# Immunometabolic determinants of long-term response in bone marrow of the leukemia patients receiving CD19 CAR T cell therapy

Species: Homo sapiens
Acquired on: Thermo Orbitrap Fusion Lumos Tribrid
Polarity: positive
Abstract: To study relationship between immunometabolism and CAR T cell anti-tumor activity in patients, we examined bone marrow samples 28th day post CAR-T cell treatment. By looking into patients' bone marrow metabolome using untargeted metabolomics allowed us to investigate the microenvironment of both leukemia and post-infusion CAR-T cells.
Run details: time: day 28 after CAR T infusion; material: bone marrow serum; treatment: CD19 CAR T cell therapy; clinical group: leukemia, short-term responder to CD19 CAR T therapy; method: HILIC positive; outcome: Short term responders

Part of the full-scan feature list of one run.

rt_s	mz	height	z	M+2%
296	506.3594	2.0e5	-	-
296	84.0808	1.9e5	-	-
296	150.0994	1.6e5	-	-
296	125.0709	1.9e6	-	-
296	81.0447	1.1e6	-	-
296	74.0600	7.6e5	-	-
296	370.2952	5.5e5	1	-
296	290.2693	3.0e5	-	-
296	305.2689	2.9e5	-	-
296	253.0209	2.7e5	-	-
296	218.1540	2.7e5	-	-
296	148.1121	1.9e5	-	-
296	272.1857	1.8e5	-	-
297	156.1131	7.3e5	-	-
297	295.1373	2.5e5	-	-
297	80.0495	2.2e5	-	-
297	121.0841	1.9e5	-	-
297	238.1914	1.8e5	-	-
297	102.1277	1.3e6	-	-
297	214.2529	2.3e5	-	-
297	461.2071	2.1e5	-	-
297	496.2850	1.9e5	-	-
297	506.2741	1.7e5	-	-
297	176.1282	1.6e5	-	-
297	291.1265	1.6e5	-	-
298	161.0709	5.8e5	-	-
298	156.1383	2.5e5	-	-
298	388.2541	1.8e5	-	-
299	202.2165	1.0e6	-	-
299	256.2999	5.9e5	-	-
299	143.0815	2.2e5	-	-
299	468.3895	1.6e5	-	-
299	97.0396	1.1e6	-	-
299	191.1543	2.7e5	-	-
299	153.1386	2.3e5	-	-
300	200.9967	1.8e5	-	-
300	137.1073	1.6e5	-	-
300	122.0964	1.7e6	-	-
300	102.1277	1.5e6	-	-
300	130.1590	1.1e6	-	-
300	368.2794	5.4e5	-	-
300	464.2829	4.3e5	-	-
300	200.2372	2.0e5	-	-
300	379.1745	1.9e5	-	-
300	186.2217	1.8e5	-	-
300	370.2437	1.7e5	-	-
301	343.2955	9.6e5	1	-
301	550.6286	2.2e5	-	-
301	466.3291	2.1e5	-	-
301	267.1424	2.0e5	-	-
301	133.0760	1.8e5	-	-
301	516.3371	1.7e5	-	-
302	218.0925	7.2e5	-	-
302	240.2323	5.1e5	-	-
302	177.1387	3.5e5	-	-
302	176.0707	3.2e5	-	-
302	207.1239	2.5e5	-	-
302	124.0757	2.5e5	-	-
302	480.3448	1.9e6	1	-
302	220.1333	9.4e5	-	-
302	416.3161	4.4e5	-	-
302	87.0917	2.2e5	-	-
302	125.0903	2.1e5	-	-
302	369.2826	1.8e5	-	-
303	528.3072	1.7e5	-	-
303	274.2741	4.2e5	-	-
304	178.2897	9.8e5	-	-
304	217.1047	4.3e5	-	-
304	268.9984	3.0e5	-	-
304	261.1311	1.7e5	-	-
305	81.0447	1.3e6	-	-
305	221.1368	1.8e5	-	-
305	363.1803	1.7e5	-	-
305	311.1860	1.6e5	-	-
306	97.0760	9.8e5	-	-
306	219.1745	3.9e5	-	-
306	157.1699	2.7e5	-	-
306	152.1070	2.4e5	-	-
306	186.9954	2.1e5	-	-
306	249.1963	1.7e5	-	-
306	731.6058	1.7e5	-	-
306	139.1229	1.2e6	-	-
306	226.0824	6.9e5	-	-
306	90.0549	3.6e5	-	-
306	448.3419	3.5e5	-	-
306	450.3573	3.3e5	-	-
306	356.2799	3.0e5	-	-
306	116.1069	1.7e5	-	-
306	332.1492	1.7e5	-	-
307	130.1590	1.3e6	-	-
307	344.2795	8.0e5	1	-
307	452.3736	3.0e5	-	-
307	230.2480	2.6e5	-	-
307	330.2641	2.1e5	-	-
307	218.2115	1.7e5	-	-
307	178.2876	1.1e6	-	-
307	112.0505	3.8e5	-	-
307	283.1753	2.7e5	-	-
307	496.2732	2.0e5	-	-
307	88.1120	1.9e5	-	-
307	196.1809	1.8e5	-	-
309	342.2638	1.2e6	1	-
309	550.3860	2.5e5	-	-
309	464.3133	2.2e5	-	-
309	185.0767	1.8e5	-	-
309	336.3111	1.8e5	-	-
309	102.1277	1.1e6	-	-
309	568.3393	8.3e5	1	-
309	150.1124	4.2e5	-	-
309	438.2980	3.2e5	-	-
309	479.3320	2.2e5	-	-
309	197.1284	2.0e5	-	-
309	438.3784	1.6e5	-	-
310	516.3073	1.8e5	-	-
310	108.0807	1.2e6	-	-
310	414.3579	4.0e5	-	-
310	548.3691	3.7e5	-	-
310	444.3801	1.6e5	-	-
311	422.3267	6.9e5	-	-
311	340.2481	3.2e5	-	-
311	299.1621	2.9e5	-	-
311	218.1389	2.0e5	-	-
311	170.1288	1.7e5	-	-
311	242.2228	4.3e5	-	-
311	277.1912	2.7e5	-	-
312	114.0661	1.6e6	-	-
313	104.1069	9.8e5	-	-
313	213.1134	3.0e5	-	-
313	99.0917	2.7e5	-	-
313	582.4237	2.7e5	-	-
313	799.6679	2.6e5	-	-
313	414.2702	1.6e5	-	-
314	83.0603	1.7e6	-	-
314	785.6526	1.1e6	1	-
314	174.1027	6.5e5	-	-
314	396.3110	6.1e5	-	-
314	787.6665	5.9e5	-	-
314	783.6370	3.5e5	-	-
314	508.3395	1.0e6	1	-
314	394.2950	8.4e5	-	-
314	757.6216	8.0e5	1	-
314	759.6356	7.6e5	1	-
314	95.0604	3.6e5	-	-
314	386.3271	3.2e5	-	-
314	358.2953	2.9e5	-	-
314	358.2776	2.2e5	-	-
314	130.0844	2.0e5	-	-
314	100.1121	1.9e5	-	-
314	116.1070	1.9e5	-	-
315	178.2879	1.8e6	-	-
315	104.1070	1.2e6	-	-
315	502.3273	2.9e5	-	-
315	130.0866	2.4e5	-	-
315	478.3288	1.4e6	-	-
315	124.0841	7.8e5	-	-
315	578.3928	5.9e5	1	-
315	510.3911	5.0e5	-	-
315	315.1614	2.2e5	-	-
315	124.3355	1.9e5	-	-
316	731.6048	1.9e6	1	-
316	727.5737	5.8e5	-	-
316	508.3759	1.7e6	-	-
316	386.2900	4.4e5	-	-
317	392.2794	3.1e5	-	-
317	283.1749	2.4e5	-	-
317	80.0495	2.1e5	-	-
317	218.2114	1.7e5	-	-
318	120.0807	1.7e6	1	-
318	175.0866	7.3e5	-	-
318	248.1701	6.1e5	-	-
318	516.3068	4.2e5	-	-
318	717.5903	3.8e5	-	-
318	715.5743	3.7e5	-	-
318	192.1747	3.6e5	-	-
318	249.1598	2.3e5	-	-
318	179.1179	2.0e5	-	-
318	236.1767	1.8e5	-	-
318	78.1747	6.8e5	-	-
318	77.9508	4.4e5	-	-
318	725.5565	3.4e5	-	-
318	78.1762	3.0e5	-	-
318	78.2863	3.0e5	-	-
319	526.2923	6.3e5	1	-
319	305.2689	2.1e5	-	-
319	290.2693	2.1e5	-	-
319	663.4529	2.0e5	-	-
319	332.2615	1.7e5	-	-
319	504.3071	3.9e5	-	-
319	330.2459	2.4e5	-	-
320	81.0447	1.0e6	-	-
320	271.0926	4.2e5	-	-
320	181.0721	2.6e5	-	-
320	339.2891	2.5e5	-	-
320	280.1364	1.7e5	-	-
320	673.5276	1.7e6	1	-
320	414.2699	3.0e5	-	-
320	228.0197	2.7e5	-	-
320	356.1681	2.0e5	-	-
320	322.2951	1.9e5	-	-
321	158.1539	1.5e6	-	-
